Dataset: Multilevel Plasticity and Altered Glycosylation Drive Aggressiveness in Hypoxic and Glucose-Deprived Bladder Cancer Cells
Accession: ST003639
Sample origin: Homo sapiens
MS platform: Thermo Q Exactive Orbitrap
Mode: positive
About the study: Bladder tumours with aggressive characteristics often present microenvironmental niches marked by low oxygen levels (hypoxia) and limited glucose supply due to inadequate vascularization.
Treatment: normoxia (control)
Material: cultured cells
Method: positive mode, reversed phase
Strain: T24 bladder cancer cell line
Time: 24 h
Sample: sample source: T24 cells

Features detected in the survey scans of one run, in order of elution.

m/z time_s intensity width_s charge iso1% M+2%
83.0394 1014 7.4e4 22 - - -
232.0138 1014 7.4e4 27 - - -
158.0124 1014 5.9e4 6 - - -
190.9999 1014 5.4e4 14 - - -
139.0193 1016 7.7e4 27 - - -
158.0392 1016 6.4e4 10 - - -
120.0282 1016 6.3e4 16 - - -
106.0084 1016 6.0e4 17 - - -
149.0295 1016 6.0e4 17 - - -
164.1150 1016 5.5e4 25 - - -
123.0234 1016 5.1e4 18 - - -
99.0141 1017 2.6e5 5 - - -
204.0081 1017 7.0e4 14 - - -
102.0222 1017 6.5e4 37 - - -
115.5388 1017 5.7e4 19 - - -
97.0290 1017 5.6e4 18 - - -
113.9601 1018 1.2e5 26 - - -
126.9722 1018 5.9e4 8 - - -
162.9562 1018 5.1e4 12 - - -
106.9924 1019 6.0e4 12 - - -
99.0340 1019 5.9e4 13 - - -
124.0245 1019 5.2e4 5 - - -
136.0163 1021 1.6e5 44 - - -
97.1017 1021 7.1e4 26 - - -
162.0549 1021 6.9e4 68 - - -
141.9827 1021 5.7e4 13 - - -
135.1015 1021 4.9e4 14 - - -
136.0835 1022 5.8e4 18 - - -
90.0090 1023 1.7e5 59 - - -
136.0382 1023 1.0e5 53 - - -
113.9768 1023 8.5e4 53 - - -
119.0496 1025 7.3e4 23 - - -
195.1379 1025 6.5e4 30 - - -
195.9936 1025 6.2e4 18 - - -
179.1430 1025 5.6e4 28 - - -
183.1380 1026 7.0e4 43 - - -
98.5158 1026 6.7e4 13 - - -
99.0142 1027 3.0e5 16 - - -
167.9819 1027 6.9e4 12 - - -
174.9532 1027 6.1e4 14 - - -
136.0163 1029 1.8e5 25 - - -
141.9527 1029 1.0e5 41 - - -
149.0447 1029 7.8e4 17 - - -
106.0084 1029 6.5e4 18 - - -
141.9539 1030 9.0e4 13 - - -
141.9645 1031 1.4e5 13 - - -
109.0764 1031 6.5e4 35 - - -
179.1179 1031 6.2e4 27 - - -
160.0549 1031 5.2e4 8 - - -
189.1104 1032 6.6e4 14 - - -
219.1127 1032 6.5e4 35 - - -
122.0281 1032 6.5e4 39 - - -
172.1694 1032 6.4e4 19 - - -
258.8966 1032 5.9e4 41 - - -
259.0499 1032 5.9e4 13 - - -
155.1430 1034 6.1e4 35 - - -
183.0808 1034 5.7e4 21 - - -
135.9805 1035 1.5e5 16 - - -
113.9325 1035 1.3e5 16 - - -
294.8627 1035 5.5e4 23 - - -
99.0141 1036 2.8e5 7 - - -
113.9599 1036 1.6e5 37 - - -
132.9706 1036 7.0e4 41 - - -
218.0236 1036 5.9e4 13 - - -
247.9037 1036 5.8e4 13 - - -
273.8934 1036 5.5e4 21 - - -
204.0081 1036 5.2e4 9 - - -
139.0206 1038 8.5e4 27 - - -
232.0138 1038 7.6e4 10 - - -
247.2056 1039 6.1e4 25 - - -
109.0227 1040 9.6e4 47 - - -
141.9644 1041 1.6e5 14 - - -
132.9028 1041 6.6e4 27 - - -
115.9682 1041 6.4e4 30 - - -
234.9470 1041 6.0e4 39 - - -
102.9481 1041 5.6e4 22 - - -
151.0965 1041 5.4e4 28 - - -
153.9790 1041 5.4e4 18 - - -
113.9973 1043 1.2e5 14 - - -
120.0281 1043 6.8e4 31 - - -
101.9504 1043 6.7e4 34 - - -
164.0787 1043 6.7e4 88 - - -
100.0843 1043 6.7e4 28 - - -
265.9808 1043 5.2e4 9 - - -
512.4754 1044 9.2e4 30 - - -
130.9624 1045 9.3e4 23 - - -
120.0283 1045 6.9e4 19 - - -
111.0237 1045 5.6e4 13 - - -
164.1070 1045 5.6e4 17 - - -
99.0142 1047 2.6e5 8 - - -
297.9255 1047 8.9e4 30 - - -
119.9886 1047 7.1e4 19 - - -
132.9759 1047 6.2e4 13 - - -
83.0610 1047 5.6e4 17 - - -
115.5389 1048 8.1e4 14 - - -
98.5157 1048 6.8e4 10 - - -
210.9328 1048 6.3e4 17 - - -
251.9142 1049 5.9e4 23 - - -
86.5062 1050 6.0e4 16 - - -
155.1430 1050 5.9e4 16 - - -
